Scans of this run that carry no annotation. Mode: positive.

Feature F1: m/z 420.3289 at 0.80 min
# mass/charge,norm. int.
420.332,1.00
195.124,0.82
191.179,0.49
135.116,0.44
151.097,0.26
133.085,0.25
195.034,0.24
342.176,0.17
388.251,0.17
379.185,0.16
402.247,0.13
209.187,0.13
116.969,0.10
121.100,0.10
403.312,0.09
403.222,0.09
119.086,0.08
109.104,0.07
297.245,0.06
166.068,0.06
291.085,0.06
95.090,0.06
89.062,0.05
107.088,0.05
360.183,0.04
149.136,0.04
57.077,0.04
69.077,0.04

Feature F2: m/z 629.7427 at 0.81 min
# mass/charge,norm. int.
629.749,1.00
624.074,0.31
133.087,0.14
177.112,0.11
277.216,0.07
586.698,0.07
89.062,0.07
233.191,0.06
199.126,0.06
221.141,0.05
627.749,0.05
209.114,0.04
327.206,0.04
309.185,0.04
303.242,0.04
165.092,0.04
265.168,0.04
131.072,0.03
175.098,0.03
345.748,0.03
124.082,0.02
121.071,0.02
102.072,0.02
57.075,0.02
353.228,0.02
323.725,0.02
321.247,0.02
309.226,0.02

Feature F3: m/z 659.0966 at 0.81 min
# mass/charge,norm. int.
659.099,1.00
653.424,0.18
133.087,0.10
177.111,0.08
653.450,0.07
175.109,0.04
277.216,0.04
89.063,0.04
641.158,0.04
131.071,0.03
121.068,0.03
353.242,0.03
155.104,0.03
221.142,0.03
57.074,0.03
321.251,0.03
233.192,0.02
283.175,0.02
616.056,0.02
191.109,0.01
345.775,0.01
295.717,0.01
73.029,0.01
73.066,0.01
259.204,0.01

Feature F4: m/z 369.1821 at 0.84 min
# mass/charge,norm. int.
313.119,1.00
369.184,0.81
257.058,0.17
83.052,0.16
175.014,0.08
121.064,0.07
351.284,0.05
55.057,0.03
333.281,0.03
227.044,0.03
195.040,0.02
98.976,0.02
147.091,0.02
308.989,0.02

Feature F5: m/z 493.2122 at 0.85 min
# mass/charge,norm. int.
451.164,1.00
493.208,0.52
331.132,0.41
395.099,0.29
387.194,0.24
377.089,0.24
433.148,0.23
175.016,0.10
433.186,0.08
321.031,0.05
147.020,0.04
117.009,0.02
199.035,0.02

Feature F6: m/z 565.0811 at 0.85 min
# mass/charge,norm. int.
371.054,1.00
195.036,0.25
329.007,0.17
565.080,0.10
116.972,0.03
310.994,0.03
268.948,0.03
393.090,0.03

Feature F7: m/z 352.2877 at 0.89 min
# mass/charge,norm. int.
352.288,1.00
317.248,0.65
299.237,0.48
281.227,0.34
299.267,0.22
293.005,0.20
199.151,0.16
335.292,0.16
107.085,0.10
335.266,0.10
334.308,0.08
311.180,0.08
59.065,0.08
265.129,0.07
232.978,0.07
225.164,0.07
335.226,0.06
299.205,0.06
273.223,0.05
145.103,0.05
121.105,0.05
233.230,0.03
211.142,0.03
185.131,0.03
147.117,0.03
139.108,0.03
197.132,0.02
81.075,0.02

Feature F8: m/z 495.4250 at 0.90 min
# mass/charge,norm. int.
495.428,1.00
402.353,0.32
59.066,0.24
486.829,0.24
453.161,0.19
437.373,0.18
231.175,0.11
385.315,0.11
195.033,0.10
437.393,0.08
301.174,0.06
277.218,0.03

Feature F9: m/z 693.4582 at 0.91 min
# mass/charge,norm. int.
693.455,1.00
684.951,0.11
633.179,0.10
499.210,0.09
365.131,0.08
633.333,0.08
277.210,0.07
219.121,0.05
684.934,0.03
133.084,0.02
147.081,0.01
87.046,0.01

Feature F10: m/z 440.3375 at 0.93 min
# mass/charge,norm. int.
440.338,1.00
355.108,0.12
381.146,0.11
180.979,0.11
321.205,0.05
423.237,0.05
71.089,0.04
85.030,0.04
422.304,0.03
87.047,0.03
144.101,0.03
311.123,0.03
423.249,0.02
85.044,0.01
238.997,0.01
198.994,0.01
195.054,0.01
195.034,0.01
181.000,0.01

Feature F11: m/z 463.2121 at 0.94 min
# mass/charge,norm. int.
463.218,1.00
59.064,0.35
195.038,0.19
59.086,0.08
342.011,0.03

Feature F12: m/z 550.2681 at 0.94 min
# mass/charge,norm. int.
550.271,1.00
449.148,0.32
494.204,0.19
393.083,0.14
393.110,0.07
548.520,0.04
337.026,0.03
532.139,0.02
447.729,0.01

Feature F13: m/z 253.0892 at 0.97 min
# mass/charge,norm. int.
195.036,1.00
116.968,0.81
59.064,0.44
253.091,0.10
114.953,0.05
134.979,0.04
88.939,0.04
152.988,0.03
235.224,0.02

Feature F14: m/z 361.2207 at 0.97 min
# mass/charge,norm. int.
163.075,1.00
164.079,0.97
344.154,0.29
105.036,0.28
106.038,0.11
344.182,0.04
77.046,0.03
343.046,0.02
151.084,0.02

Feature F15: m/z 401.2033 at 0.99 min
# mass/charge,norm. int.
59.064,1.00
341.100,0.59
289.066,0.21
59.087,0.05

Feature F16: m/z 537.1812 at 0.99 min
# mass/charge,norm. int.
195.035,1.00
537.175,0.37
116.970,0.20
481.165,0.06
450.166,0.05
394.086,0.03

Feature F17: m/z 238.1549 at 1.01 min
# mass/charge,norm. int.
238.151,1.00
116.969,0.92
196.040,0.81
195.039,0.45
117.976,0.41
84.083,0.29
196.149,0.25
155.079,0.22
117.970,0.20
112.053,0.19
221.153,0.16
122.055,0.16
155.999,0.13
196.106,0.10
182.143,0.10
137.033,0.08
127.096,0.08
154.058,0.07
152.941,0.04
152.082,0.04
95.025,0.04
88.937,0.03

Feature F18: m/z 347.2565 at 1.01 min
# mass/charge,norm. int.
347.259,1.00
265.146,0.76
59.064,0.10
151.109,0.08
149.105,0.08
329.246,0.08
233.152,0.07
91.056,0.07
153.100,0.04
153.142,0.03
135.115,0.03
116.971,0.02

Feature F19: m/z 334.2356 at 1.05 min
# mass/charge,norm. int.
232.983,1.00
293.004,0.70
148.889,0.37
98.063,0.15
316.261,0.10
274.147,0.07
154.084,0.07
152.070,0.07
239.173,0.06
190.940,0.06
146.876,0.05
119.090,0.04
293.024,0.03
233.006,0.02

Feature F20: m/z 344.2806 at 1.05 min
# mass/charge,norm. int.
327.079,1.00
106.054,0.91
344.283,0.90
164.078,0.70
163.076,0.48
105.034,0.40
327.205,0.21
326.301,0.21
303.247,0.20
266.158,0.19
327.100,0.14
326.258,0.14
326.314,0.14
57.070,0.09
95.092,0.08
133.102,0.07
69.071,0.03

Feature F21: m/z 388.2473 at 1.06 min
# mass/charge,norm. int.
335.294,1.00
371.320,0.49
347.153,0.42
353.305,0.37
315.135,0.32
371.203,0.27
195.037,0.23
129.058,0.18
175.017,0.15
211.169,0.10
371.229,0.09
133.086,0.09
194.046,0.07
126.029,0.07
317.280,0.07
89.063,0.06
370.269,0.06
121.103,0.06
213.151,0.06
329.232,0.06
328.244,0.06
305.118,0.06
371.279,0.05
81.075,0.05
191.176,0.03
100.114,0.03
371.239,0.03
163.076,0.03

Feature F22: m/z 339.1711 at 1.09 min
# mass/charge,norm. int.
283.108,1.00
227.048,0.81
339.171,0.67
256.962,0.64
256.973,0.40
195.031,0.17
129.069,0.16
219.017,0.16
321.213,0.15
98.976,0.13
298.182,0.13
278.993,0.13
158.997,0.12
128.062,0.10
127.090,0.08
187.156,0.07
256.161,0.07
214.960,0.06
127.057,0.06
175.115,0.06
166.093,0.05
147.119,0.05
57.073,0.05
237.144,0.04
193.159,0.03
133.099,0.03
128.078,0.03
283.162,0.03

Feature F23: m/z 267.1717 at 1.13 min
# mass/charge,norm. int.
98.986,1.00
267.174,0.26
155.047,0.24
211.108,0.13
80.974,0.05
211.133,0.03
225.096,0.02

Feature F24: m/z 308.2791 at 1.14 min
# mass/charge,norm. int.
291.253,1.00
151.096,0.30
251.084,0.29
273.229,0.17
195.031,0.11
291.169,0.10
273.219,0.10
151.114,0.10
133.094,0.09
225.093,0.09
116.973,0.09
84.083,0.08
308.279,0.07
89.069,0.06
136.070,0.05
71.085,0.03
71.093,0.03

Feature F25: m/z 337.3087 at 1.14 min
# mass/charge,norm. int.
59.064,1.00
337.307,0.68
279.089,0.17
59.079,0.16
195.036,0.12
279.097,0.11
161.986,0.08
157.139,0.08
214.945,0.06
165.126,0.06
69.077,0.06
55.058,0.05
319.190,0.04
97.102,0.03
135.117,0.03

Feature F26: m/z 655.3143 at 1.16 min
# mass/charge,norm. int.
655.317,1.00
599.251,0.29
543.191,0.14
595.171,0.07
313.125,0.03
369.197,0.02
595.154,0.01
595.314,0.01
565.150,0.01
495.096,0.01
389.055,0.01
335.186,0.01
283.115,0.01
461.313,0.01
257.058,0.01
369.178,0.01
339.186,0.01
227.053,0.01
279.112,0.01

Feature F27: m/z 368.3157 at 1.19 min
# mass/charge,norm. int.
351.286,1.00
350.301,0.80
333.280,0.79
333.204,0.14
350.326,0.10
149.022,0.09
81.081,0.09
129.086,0.09
135.130,0.06
249.184,0.04
127.119,0.03
121.102,0.03
116.968,0.03
81.071,0.02

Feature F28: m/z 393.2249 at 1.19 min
# mass/charge,norm. int.
376.259,1.00
149.023,0.49
209.134,0.07
115.080,0.06
352.222,0.06
167.030,0.04
232.988,0.04
208.144,0.03
393.220,0.03
57.072,0.02
308.228,0.02
292.203,0.02
71.085,0.02
113.132,0.02

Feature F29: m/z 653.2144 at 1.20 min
# mass/charge,norm. int.
653.221,1.00
59.064,0.13
235.130,0.06
184.077,0.03

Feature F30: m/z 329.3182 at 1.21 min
# mass/charge,norm. int.
268.264,1.00
329.316,0.51
311.238,0.03
198.167,0.02

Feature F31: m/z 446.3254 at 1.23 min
# mass/charge,norm. int.
446.323,1.00
182.080,0.80
136.078,0.38
165.054,0.31
400.318,0.29
123.043,0.14
429.304,0.10
165.067,0.06
147.044,0.06
121.096,0.04
91.055,0.04
119.047,0.03
388.108,0.02
195.030,0.02

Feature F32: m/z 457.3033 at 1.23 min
# mass/charge,norm. int.
457.305,1.00
59.065,0.27
397.267,0.11
412.290,0.08
396.989,0.08

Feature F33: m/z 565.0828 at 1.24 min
# mass/charge,norm. int.
371.053,1.00
195.036,0.24
329.008,0.12
565.080,0.08
310.997,0.04
116.970,0.03
268.950,0.02

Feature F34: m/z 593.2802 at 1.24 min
# mass/charge,norm. int.
195.035,1.00
593.283,0.54
399.254,0.16
116.969,0.09
576.101,0.07

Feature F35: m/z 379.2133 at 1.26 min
# mass/charge,norm. int.
149.023,1.00
361.320,0.27
214.951,0.19
101.062,0.19
361.270,0.11
249.074,0.08
261.146,0.07
214.981,0.06
57.081,0.04
73.067,0.03

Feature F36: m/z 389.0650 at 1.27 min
# mass/charge,norm. int.
195.036,1.00
116.968,0.32
371.054,0.16
134.980,0.05
389.065,0.05
152.990,0.03

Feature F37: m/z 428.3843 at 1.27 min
# mass/charge,norm. int.
428.380,1.00
195.036,0.34
59.064,0.28
234.184,0.19
59.075,0.09

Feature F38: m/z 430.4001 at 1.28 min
# mass/charge,norm. int.
59.064,1.00
413.295,0.06
395.305,0.06
395.322,0.06
283.056,0.05

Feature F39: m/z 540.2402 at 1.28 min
# mass/charge,norm. int.
479.187,1.00
540.242,0.53
343.193,0.12
480.218,0.06
343.213,0.04
497.177,0.03
192.957,0.02

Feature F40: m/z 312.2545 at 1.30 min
# mass/charge,norm. int.
118.087,1.00
183.102,0.73
312.252,0.37
295.231,0.19
294.237,0.19
121.067,0.14
57.076,0.06
121.086,0.05
98.981,0.05
270.148,0.04
211.118,0.04
89.061,0.03

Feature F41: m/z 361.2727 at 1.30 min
# mass/charge,norm. int.
361.269,1.00
256.998,0.24
344.156,0.21
192.162,0.21
189.165,0.15
120.095,0.12
241.008,0.11
195.030,0.08
195.040,0.08
279.164,0.06
240.990,0.06

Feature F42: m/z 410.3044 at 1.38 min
# mass/charge,norm. int.
149.024,1.00
393.242,0.46
261.147,0.15
167.032,0.11
195.036,0.10
279.151,0.10
151.052,0.07
115.074,0.06
167.044,0.06
268.167,0.05
59.061,0.05
113.135,0.02

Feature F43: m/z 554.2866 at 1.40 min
# mass/charge,norm. int.
413.271,1.00
554.282,0.99
455.187,0.08
537.349,0.08
184.070,0.08
511.233,0.08
365.219,0.07
496.334,0.07
371.098,0.05
133.107,0.05
390.988,0.02
355.068,0.02
145.102,0.02
325.960,0.02

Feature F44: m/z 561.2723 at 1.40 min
# mass/charge,norm. int.
451.165,1.00
561.269,0.53
395.104,0.32
165.031,0.09
457.178,0.08
339.039,0.05
297.131,0.04
479.161,0.03
451.207,0.02
389.310,0.02
544.216,0.02
501.187,0.02
501.266,0.02

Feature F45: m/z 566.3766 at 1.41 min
# mass/charge,norm. int.
195.036,1.00
566.372,0.28
372.056,0.20
507.253,0.15
371.056,0.13
116.968,0.09
196.039,0.03
505.204,0.02
104.108,0.02

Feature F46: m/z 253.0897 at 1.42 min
# mass/charge,norm. int.
195.036,1.00
116.969,0.67
59.064,0.41
253.089,0.08
134.979,0.07
114.953,0.04
152.987,0.03

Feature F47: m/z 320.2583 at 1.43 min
# mass/charge,norm. int.
195.037,1.00
116.967,0.31
260.161,0.31
285.132,0.16
235.215,0.15

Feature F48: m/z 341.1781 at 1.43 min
# mass/charge,norm. int.
341.178,1.00
285.157,0.21
323.227,0.17
245.087,0.10
229.100,0.07
201.047,0.04
171.084,0.04
323.306,0.03
67.069,0.03
152.061,0.02
69.071,0.01

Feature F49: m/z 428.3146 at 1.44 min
# mass/charge,norm. int.
267.164,1.00
428.318,0.46
166.087,0.41
120.081,0.29
327.186,0.19
285.174,0.12
327.202,0.06
308.196,0.06
327.219,0.05
382.314,0.04
387.223,0.03
149.060,0.03
245.223,0.02
410.281,0.02
387.245,0.02
345.201,0.02
345.229,0.02

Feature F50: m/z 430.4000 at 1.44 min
# mass/charge,norm. int.
430.402,1.00
59.064,0.84
268.175,0.10
267.173,0.10
317.185,0.07
167.096,0.05
269.164,0.05
166.091,0.05
268.162,0.04
195.036,0.03
59.088,0.03

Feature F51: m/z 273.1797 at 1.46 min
# mass/charge,norm. int.
273.183,1.00
143.071,0.30
199.135,0.26
255.174,0.23
59.061,0.17
116.971,0.12
255.205,0.12
115.082,0.10
256.228,0.08
85.030,0.04
97.064,0.02

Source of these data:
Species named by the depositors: Homo sapiens/Rattus norvegicus
Study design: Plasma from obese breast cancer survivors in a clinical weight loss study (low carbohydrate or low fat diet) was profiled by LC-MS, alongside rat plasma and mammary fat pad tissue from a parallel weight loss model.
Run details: method: QTOF positive mode
Study: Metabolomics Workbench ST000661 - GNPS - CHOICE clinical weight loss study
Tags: Metabolomics Workbench, ST000661, MS analysis
